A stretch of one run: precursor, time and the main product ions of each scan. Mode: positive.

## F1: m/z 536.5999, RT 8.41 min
# m/z, int (%)
97.1003, 36
98.9824, 30
147.1012, 33
201.8632, 21
206.8754, 36
223.0548, 27
226.1120, 33
228.1182, 31
274.8181, 27
278.9987, 23
281.0712, 28
282.2766, 92
283.2885, 17
284.3283, 100
284.8065, 21
301.9987, 29
306.0541, 17
314.2728, 25
318.7909, 24
333.9317, 22
337.2212, 18
355.0640, 26
355.1288, 26
357.1230, 19
359.1056, 26
363.7665, 22
363.7870, 28
393.2873, 17
408.7856, 23
417.2469, 25
478.4041, 16
491.4092, 21
493.8190, 19
497.3508, 22
498.0476, 31
533.9958, 17

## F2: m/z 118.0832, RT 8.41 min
# m/z, int (%)
117.1261, 21
117.9417, 27
117.9573, 12
118.0845, 100

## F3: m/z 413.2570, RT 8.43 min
# m/z, int (%)
171.0067, 72
301.1160, 58
301.1577, 83
373.9533, 77
393.2971, 69
394.3942, 53
398.3373, 53
410.4277, 19
411.3096, 64
411.3470, 100

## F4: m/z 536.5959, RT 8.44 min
# m/z, int (%)
165.0614, 48
200.0672, 45
215.7869, 31
216.9986, 29
228.1108, 32
240.9383, 31
249.0609, 36
254.2228, 29
267.0298, 28
269.2456, 32
281.2915, 55
282.2808, 100
284.3378, 55
298.3587, 51
299.3470, 57
300.8154, 64
318.7906, 31
318.8111, 28
362.1947, 39
363.7934, 68
367.2040, 45
381.7953, 22
405.3268, 48
408.7899, 28
413.2693, 34
421.2801, 30
453.7871, 63
489.7976, 33
494.2696, 37
507.8088, 37
509.3601, 43
519.4476, 26
533.3912, 73
534.3881, 28
534.4135, 29
534.5828, 23

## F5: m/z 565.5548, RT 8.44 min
# m/z, int (%)
83.0857, 15
101.0827, 17
191.1225, 14
205.2322, 14
217.1241, 18
226.1008, 13
264.2706, 10
271.1182, 18
281.2913, 29
282.2795, 63
283.2780, 16
285.2851, 13
299.0725, 14
299.3016, 37
299.3451, 13
307.2745, 15
309.3406, 15
310.3048, 100
310.3604, 18
311.3147, 42
327.3345, 22
339.8117, 13
342.7585, 16
378.1130, 15
378.1647, 10
446.9640, 16
485.1450, 16
485.3862, 39
485.4399, 19
486.3902, 41
562.5466, 22
562.5880, 19
562.6344, 33
562.8855, 12
563.3920, 12
563.6304, 22

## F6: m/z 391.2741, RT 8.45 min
# m/z, int (%)
81.0677, 16
82.9412, 13
98.9815, 5
149.0230, 100
151.1244, 5
167.0365, 30
174.0581, 11
180.8775, 14
226.0461, 12
226.8613, 14
279.1567, 14
283.0570, 14
347.3426, 11
351.7952, 18
389.2575, 12

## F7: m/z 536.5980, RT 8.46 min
# m/z, int (%)
101.0596, 61
146.1254, 46
156.1432, 48
173.1178, 35
226.2203, 44
244.7938, 38
250.0609, 25
255.2653, 39
274.8009, 85
281.0565, 46
282.2797, 100
283.2977, 40
284.3340, 26
285.3483, 54
289.1990, 30
298.3544, 65
302.2918, 38
318.8026, 37
327.8222, 23
354.8178, 31
355.0800, 31
381.8371, 42
408.7787, 21
415.8094, 31
453.7814, 24
456.9887, 30
463.3027, 29
471.7960, 46
474.3238, 46
489.8260, 24
490.8101, 37
495.2991, 46
496.3264, 69
496.9230, 16
513.8135, 37
534.4504, 27

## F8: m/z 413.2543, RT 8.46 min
# m/z, int (%)
226.2108, 34
228.1250, 100
256.8073, 61
325.9525, 64
328.1762, 64
392.3107, 14
395.3991, 83
411.0843, 68

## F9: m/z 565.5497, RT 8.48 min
# m/z, int (%)
115.1131, 4
117.0913, 4
125.0827, 4
228.1278, 10
281.2974, 7
282.2787, 100
283.2827, 9
298.3453, 10
299.3084, 16
300.3151, 5
300.3353, 5
309.3278, 15
310.3124, 78
311.3138, 27
320.8506, 5
327.3371, 16
328.3423, 6
340.3151, 5
340.9701, 5
342.8153, 4
417.2019, 4
429.1029, 4
445.4240, 8
485.3324, 4
485.3771, 29
486.3836, 12
563.5138, 5

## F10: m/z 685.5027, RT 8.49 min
# m/z, int (%)
101.0629, 7
115.0753, 14
117.0887, 7
118.0992, 6
133.0860, 7
175.1613, 7
177.0477, 5
190.8985, 5
193.1247, 10
194.1277, 5
217.1760, 5
228.1353, 8
239.1651, 7
251.0992, 5
253.1840, 8
261.2213, 100
262.2298, 19
262.8097, 5
277.1998, 5
284.8164, 8
302.2583, 6
308.0865, 9
309.2142, 9
319.2661, 28
320.2686, 17
322.8094, 5
356.0613, 5
377.3098, 7
493.3791, 6
525.3529, 5
543.2838, 6
559.3977, 6
658.4197, 5
667.5248, 6
668.5287, 6
683.5334, 29

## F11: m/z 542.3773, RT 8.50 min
# m/z, int (%)
81.0287, 19
101.0965, 15
111.1214, 10
115.1118, 100
116.1148, 14
117.0907, 53
117.1143, 10
133.1065, 15
173.1530, 73
174.1581, 31
175.1337, 21
185.1328, 12
214.1542, 28
231.1951, 55
235.1599, 10
241.1396, 10
291.2122, 10
311.2130, 10
313.2946, 9
330.2329, 11
347.2805, 9
371.2415, 24
394.2230, 11
427.3043, 8
429.2537, 9
429.2885, 24
430.2743, 9
445.3151, 15
463.4055, 28
466.9398, 10
487.3224, 14
503.3413, 11
539.4111, 8
539.5970, 21

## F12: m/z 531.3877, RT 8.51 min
# m/z, int (%)
102.0966, 9
115.0714, 17
115.1104, 56
116.1129, 32
116.9165, 8
117.0912, 100
117.1139, 9
118.0886, 11
159.1299, 10
173.1141, 8
173.1547, 32
174.1591, 13
175.1317, 62
176.1345, 20
213.9707, 5
217.1594, 7
228.1142, 7
233.1744, 34
234.1899, 7
280.8802, 4
291.2149, 16
295.1676, 5
344.7735, 6
349.2613, 6
389.6851, 7
403.2361, 8
410.7298, 4
441.9268, 8
468.3451, 11
475.3871, 6
483.3452, 15
487.0526, 5
494.8258, 5
516.5205, 5
529.4084, 15

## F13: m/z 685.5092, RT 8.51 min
# m/z, int (%)
127.1465, 8
133.0854, 6
162.8986, 4
186.0844, 5
193.1217, 21
205.1646, 10
215.1497, 4
228.1318, 4
229.1209, 5
229.2185, 5
233.1692, 8
235.2027, 5
243.2121, 4
251.1667, 11
261.2202, 100
262.2294, 10
289.1360, 4
309.2063, 18
316.9341, 5
319.2644, 39
320.2663, 7
321.2695, 4
368.2731, 4
377.3171, 4
378.3094, 7
406.7750, 4
407.2922, 5
455.3661, 5
464.4047, 4
483.3612, 5
493.3857, 6
494.4021, 6
506.7248, 5
682.5739, 4
683.4158, 7
683.5463, 20

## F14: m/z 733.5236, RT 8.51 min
# m/z, int (%)
83.0852, 41
85.0639, 27
115.0778, 42
117.0918, 29
173.1209, 36
206.8976, 20
213.1498, 28
252.7826, 19
261.2253, 24
277.2000, 18
284.8079, 21
299.1382, 20
349.2614, 19
358.7625, 26
372.7333, 25
378.7789, 18
406.2448, 23
412.3054, 24
431.2624, 46
456.3476, 19
463.3854, 27
482.3831, 21
523.3953, 20
556.8737, 20
571.9153, 19
589.4065, 19
607.3655, 19
625.8622, 20
631.7074, 32
651.4266, 29
670.4526, 24
685.9728, 19
695.4463, 32
699.4841, 37
730.0023, 41
731.5278, 100

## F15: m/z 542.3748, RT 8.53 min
# m/z, int (%)
75.8993, 10
81.0294, 16
115.1110, 100
117.0940, 28
133.1238, 8
173.1564, 43
174.1524, 15
175.1341, 19
177.0063, 9
185.1349, 21
214.1554, 47
231.1960, 30
233.1762, 13
234.1864, 11
240.1593, 8
243.1819, 24
259.0948, 8
272.1979, 9
289.2314, 12
290.2347, 8
294.1911, 8
301.2189, 8
313.1989, 11
347.2799, 16
369.2690, 25
371.2434, 16
372.2415, 12
387.2332, 8
430.2858, 9
439.3503, 9
463.3958, 21
463.4232, 12
464.3934, 12
485.3492, 9
488.3326, 9
542.3688, 11

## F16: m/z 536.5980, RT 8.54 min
# m/z, int (%)
98.9861, 49
173.1509, 48
189.0858, 40
190.8731, 50
198.9528, 43
200.8660, 42
224.8743, 50
262.2224, 41
270.3137, 43
274.8058, 32
282.2824, 99
283.2781, 38
284.3261, 42
287.0032, 34
289.2397, 52
289.7905, 47
291.2211, 40
295.0505, 45
296.3342, 47
298.3554, 45
318.7981, 100
319.7936, 34
344.8113, 34
355.0725, 54
363.7974, 54
373.1031, 38
377.8087, 39
393.7911, 37
405.3212, 64
471.8132, 34
472.7875, 34
489.8055, 36
502.8565, 37
503.4992, 50
534.3737, 40
534.5555, 46

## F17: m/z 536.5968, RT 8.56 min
# m/z, int (%)
80.9457, 57
97.0985, 50
131.1028, 43
141.0935, 58
160.0724, 41
177.1071, 79
179.9953, 55
208.8905, 38
227.8155, 41
228.1265, 78
271.8422, 45
274.2632, 55
274.8023, 51
277.0357, 35
281.2919, 39
282.2840, 71
283.2787, 54
284.3221, 49
298.3550, 43
299.3437, 57
301.3106, 50
306.9538, 65
318.7890, 100
322.0168, 41
370.0121, 59
408.7917, 55
453.7874, 94
457.3335, 44
465.7778, 57
471.8210, 53
487.8074, 39
489.8091, 39
495.7410, 49
512.8260, 57
517.4067, 49
534.5050, 55

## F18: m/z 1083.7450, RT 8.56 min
# m/z, int (%)
166.0963, 71
186.9853, 24
198.8603, 35
228.1186, 100
286.0770, 50
374.7220, 80
474.6628, 38
550.6077, 15
555.6687, 24
572.8203, 35
576.6077, 19
588.3362, 87
691.4694, 62
717.4727, 30
723.5543, 30
767.9632, 38
784.6097, 46
826.5143, 60
846.5394, 59
886.5810, 44
894.7459, 48
928.6483, 34
936.5742, 48
962.5795, 32
981.6211, 50
997.7266, 39
1020.5641, 57
1079.7747, 54
1079.8165, 71
1080.5227, 40
1080.8734, 97
1081.4392, 19
1081.7111, 19
1081.7865, 73

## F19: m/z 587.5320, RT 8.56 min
# m/z, int (%)
89.0553, 82
117.0894, 46
125.1315, 78
177.1132, 50
210.1307, 100
283.2575, 64
294.2035, 71
319.1351, 11
358.3315, 55
372.8091, 41
377.2309, 45
403.0700, 29
420.7376, 71
421.9476, 38
457.9212, 88
471.2275, 55
505.6641, 34
507.4291, 44
508.4344, 63
508.4940, 44
529.8566, 66
538.8456, 57
545.3004, 52
548.4425, 39
562.9724, 55
585.1740, 28
585.2765, 32
585.4123, 41
585.4871, 77
585.9717, 41

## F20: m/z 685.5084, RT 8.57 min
# m/z, int (%)
117.0907, 50
149.0945, 18
159.1333, 8
163.1134, 12
175.1082, 10
175.1393, 15
177.1244, 21
192.1480, 8
193.1180, 22
201.1607, 7
228.1208, 16
229.1192, 10
229.2221, 7
233.1901, 7
235.1671, 8
261.2192, 100
262.2222, 12
303.2611, 13
308.8159, 9
309.2137, 14
319.2612, 20
355.0771, 8
377.3056, 14
377.3438, 8
436.3712, 9
453.3535, 10
482.6680, 8
483.3684, 26
569.4316, 8
656.6655, 9
682.5349, 11
683.4087, 7
683.4417, 8
683.5327, 22
683.6084, 9
685.5152, 39

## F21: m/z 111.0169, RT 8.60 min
# m/z, int (%)
97.9553, 53
111.0200, 100

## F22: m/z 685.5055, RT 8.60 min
# m/z, int (%)
101.0549, 13
131.1099, 26
135.0389, 13
135.0724, 17
149.0987, 28
159.1308, 15
163.1105, 60
175.1220, 13
178.1128, 15
191.1427, 12
205.1407, 14
228.1323, 16
233.1701, 18
251.1781, 14
257.2494, 18
260.8020, 17
261.2205, 35
262.2266, 23
291.2079, 15
319.2680, 100
320.2629, 12
323.2347, 17
366.7302, 15
383.7637, 14
399.2536, 12
435.3788, 16
439.3607, 15
493.4064, 14
494.4098, 15
499.3423, 13
540.4249, 12
557.5591, 12
571.4132, 14
609.5159, 17
683.4883, 17
683.7767, 19

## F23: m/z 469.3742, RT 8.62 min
# m/z, int (%)
89.0571, 91
201.1664, 44
204.0049, 100
228.1261, 44
239.8981, 32
241.1753, 44
254.8209, 61
270.2460, 63
280.7928, 36
284.8079, 30
290.9728, 82
320.7824, 37
326.2803, 55
342.7676, 46
384.7022, 57
388.1519, 50
402.4160, 46
411.0935, 38
433.2991, 53
448.2457, 74
453.4051, 69
466.7906, 32
467.4021, 53

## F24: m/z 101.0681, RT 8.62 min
# m/z, int (%)
92.0057, 10
101.0704, 100

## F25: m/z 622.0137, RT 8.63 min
# m/z, int (%)
117.0851, 87
127.1481, 73
157.1120, 69
166.9822, 74
190.9089, 52
190.9195, 67
196.8499, 59
227.9224, 100
231.9173, 64
233.1701, 64
249.2297, 53
256.8232, 44
269.9323, 42
279.0716, 60
283.9574, 72
285.9686, 42
290.2247, 47
294.2513, 64
312.0414, 50
317.2121, 61
325.8516, 53
331.9579, 69
361.2222, 85
365.3156, 53
367.2722, 58
427.2911, 46
448.3240, 58
455.2109, 64
506.3356, 61
522.4594, 47
539.9805, 53
540.0198, 60
556.4257, 59
613.6185, 67
619.4128, 69
620.3953, 65

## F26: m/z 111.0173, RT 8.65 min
# m/z, int (%)
110.0701, 100
110.0924, 4
111.0301, 22
111.0668, 23
111.0916, 61

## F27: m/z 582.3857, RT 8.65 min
# m/z, int (%)
80.9643, 23
117.0950, 27
173.1543, 100
175.1400, 42
214.1575, 46
223.8604, 21
233.2099, 19
255.1499, 18
265.0681, 19
273.2150, 28
297.1330, 16
297.2939, 27
300.0144, 22
301.2091, 32
311.2246, 29
330.2496, 23
331.1971, 20
331.2407, 21
347.3153, 16
355.0791, 18
415.0256, 17
453.7507, 20
487.3242, 18
545.3575, 18
553.0842, 20
571.4059, 36
572.4190, 20
579.5490, 24
579.9245, 57

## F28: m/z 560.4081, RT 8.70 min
# m/z, int (%)
99.0786, 7
99.1114, 5
101.0965, 10
115.0732, 5
115.1108, 56
117.0915, 100
118.0959, 15
157.1217, 6
159.1431, 5
173.1540, 53
174.1549, 9
175.1306, 40
175.1600, 4
176.1385, 7
191.1245, 4
228.1215, 5
233.1765, 23
234.1710, 8
255.1853, 5
291.2197, 10
349.2502, 7
383.3271, 4
407.2904, 5
408.2996, 7
541.4092, 5

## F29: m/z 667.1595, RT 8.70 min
# m/z, int (%)
125.1327, 12
149.0446, 18
171.0165, 13
173.1157, 10
173.1567, 12
225.0477, 14
228.1174, 13
234.1814, 9
266.9930, 17
281.0363, 9
283.2643, 22
284.8203, 11
285.0079, 10
309.2765, 17
341.0280, 25
343.0282, 10
347.3009, 12
355.0703, 67
359.0284, 28
359.0570, 10
360.0199, 23
371.0959, 16
377.2254, 10
385.1726, 11
400.9823, 17
401.0154, 10
429.0899, 100
429.1780, 14
430.0898, 19
443.3278, 10
445.1202, 17
582.3961, 21
582.9308, 15
602.0774, 12
618.8688, 26
664.7864, 13

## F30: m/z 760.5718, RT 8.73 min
# m/z, int (%)
105.0334, 18
115.1110, 14
163.1454, 22
191.1835, 17
193.1225, 27
228.1164, 16
255.1717, 21
261.1951, 14
261.2205, 86
262.2108, 16
319.2632, 31
331.2082, 17
367.2692, 15
371.1007, 17
382.8299, 14
441.3174, 16
449.9739, 15
465.3662, 16
508.3062, 16
524.9061, 18
540.8093, 22
551.6315, 14
593.5236, 17
607.8734, 19
646.8325, 14
661.4233, 23
676.5723, 17
677.4091, 17
677.4412, 21
684.5178, 18
743.5747, 16
753.5190, 25
757.5784, 16
758.0097, 15
758.5304, 26
760.5782, 100

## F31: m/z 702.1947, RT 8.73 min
# m/z, int (%)
135.0786, 34
147.0681, 32
148.0706, 31
167.0537, 31
171.1780, 59
199.2045, 25
207.0353, 71
221.0777, 25
223.0633, 81
234.1781, 24
275.0381, 25
281.0500, 35
297.0777, 34
298.0703, 28
301.0610, 29
302.2068, 38
315.0973, 53
341.0224, 24
350.8872, 24
355.0689, 61
360.0277, 26
371.1024, 100
372.0962, 48
445.1104, 32
446.1272, 52
447.1056, 32
512.3461, 25
535.3635, 31
579.3570, 33
583.4058, 46
618.4468, 27
660.0709, 35
663.4318, 23
698.4631, 23
699.7464, 25
700.4774, 23

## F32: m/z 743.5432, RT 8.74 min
# m/z, int (%)
103.0752, 6
117.0933, 5
175.1324, 9
178.1316, 6
193.1235, 12
205.1614, 5
226.1048, 5
227.1205, 4
228.1189, 13
233.1831, 10
235.1660, 6
243.2114, 4
256.1629, 4
261.2206, 100
262.2325, 10
291.2192, 12
293.2308, 6
301.2613, 6
303.2733, 7
309.2052, 15
319.2630, 35
320.2657, 28
367.2453, 8
377.2980, 6
378.3156, 6
407.2984, 5
425.3039, 6
435.3527, 7
477.3517, 4
494.3861, 5
506.3325, 4
611.4174, 5
633.4190, 6
676.3781, 5
722.0090, 4
741.5132, 5

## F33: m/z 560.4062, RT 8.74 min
# m/z, int (%)
99.0793, 6
101.0778, 7
115.0740, 10
115.1097, 36
117.0911, 78
118.0935, 14
137.1049, 11
158.1156, 9
159.1341, 9
173.1546, 34
174.1537, 17
175.0622, 7
175.1347, 100
183.1095, 7
227.0948, 6
228.1197, 32
233.1736, 37
272.1947, 6
284.2573, 8
284.8184, 11
291.2187, 21
307.9608, 7
309.2125, 7
319.1328, 6
335.3027, 6
340.7525, 8
350.2703, 8
405.2399, 7
425.3663, 7
465.3290, 15
485.3478, 7
524.3996, 7
557.3881, 9
557.4196, 7

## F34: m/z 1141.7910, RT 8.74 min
# m/z, int (%)
117.0932, 73
222.0320, 75
228.1156, 90
369.7531, 49
372.8388, 75
499.2727, 84
535.3850, 100
540.4081, 52
600.2558, 53
601.4294, 61
609.5878, 76
629.0082, 70
632.3521, 58
635.2765, 55
644.4249, 65
649.4460, 98
679.4428, 45
690.4842, 63
703.4469, 22
755.4095, 44
765.6942, 83
773.4952, 26
808.4374, 48
894.7870, 47
954.2461, 58
971.0418, 61
973.0281, 67
993.0524, 47
1009.6910, 45
1028.4194, 43
1138.7712, 74
1139.7861, 39
1139.8564, 66

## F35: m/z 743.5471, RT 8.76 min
# m/z, int (%)
155.0716, 14
175.1405, 9
184.0702, 10
191.1370, 14
193.1058, 14
197.0489, 11
227.1290, 9
228.1152, 11
239.0933, 11
246.1932, 13
250.9732, 17
261.2201, 65
262.2250, 13
262.2999, 16
299.0697, 12
307.2659, 11
309.2793, 13
319.2623, 100
320.2664, 17
321.3174, 14
377.2998, 28
400.3372, 10
406.9091, 9
455.9816, 14
487.3413, 11
575.4565, 9
587.4347, 9
617.4137, 8
617.4452, 10
631.4711, 11
661.4852, 56
661.9239, 9
662.4445, 10
662.4972, 35
670.4437, 16
679.9789, 10

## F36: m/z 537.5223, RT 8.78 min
# m/z, int (%)
190.9005, 4
228.1220, 6
254.2472, 7
281.2928, 8
282.2782, 100
283.2860, 32
284.3438, 5
285.3319, 6
299.3022, 34
300.3088, 8
318.7990, 7
447.0864, 4
461.2802, 5
471.8061, 8
472.7941, 6
489.8042, 12
534.3651, 4

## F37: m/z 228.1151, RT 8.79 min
# m/z, int (%)
90.9790, 83
125.9502, 97
145.9579, 61
146.9550, 93
148.0809, 84
169.0986, 100
194.1778, 98
200.9726, 40
211.1250, 57

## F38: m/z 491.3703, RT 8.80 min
# m/z, int (%)
95.0845, 49
97.1020, 47
98.9862, 100
101.0675, 54
133.0921, 59
135.0292, 47
191.1773, 41
226.1315, 36
229.1172, 53
234.1738, 43
241.2147, 39
266.1518, 41
267.2762, 12
284.8123, 32
284.9667, 33
287.7911, 30
291.1468, 44
325.2306, 34
333.0890, 27
336.7976, 29
365.2392, 79
424.8224, 17
442.7654, 34
452.8778, 28
464.9552, 28
474.3760, 16
475.2296, 33
475.4010, 77
488.3458, 13
489.4330, 21
491.3741, 63

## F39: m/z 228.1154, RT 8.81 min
# m/z, int (%)
114.9796, 84
119.9716, 100
135.9687, 91
147.9525, 64
156.9853, 92
174.1143, 83
182.9732, 65
211.1214, 65

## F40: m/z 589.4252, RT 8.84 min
# m/z, int (%)
115.0721, 14
115.1127, 78
117.0911, 90
118.0969, 27
119.0989, 10
134.0908, 10
139.1227, 9
158.1302, 12
166.0988, 13
173.1524, 100
175.1311, 83
176.1399, 11
177.1424, 15
203.1612, 12
231.1367, 14
231.1607, 10
231.1961, 17
233.1704, 27
233.2334, 12
242.9903, 9
289.1972, 12
291.2175, 62
292.2148, 11
293.0463, 11
307.2915, 9
349.2568, 13
363.9855, 12
407.3019, 10
408.2998, 9
409.3834, 9
460.2689, 10
503.3163, 18
569.1042, 10
587.4612, 22
587.5450, 77
589.4312, 33

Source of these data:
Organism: Homo sapiens
Instrument: maXis
Preparation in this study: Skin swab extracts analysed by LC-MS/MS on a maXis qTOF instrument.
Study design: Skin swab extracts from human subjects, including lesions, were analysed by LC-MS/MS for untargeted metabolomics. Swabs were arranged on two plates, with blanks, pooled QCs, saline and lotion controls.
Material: skin swab extract
Dataset: skin swabs
Tags: skin swabs, lesions
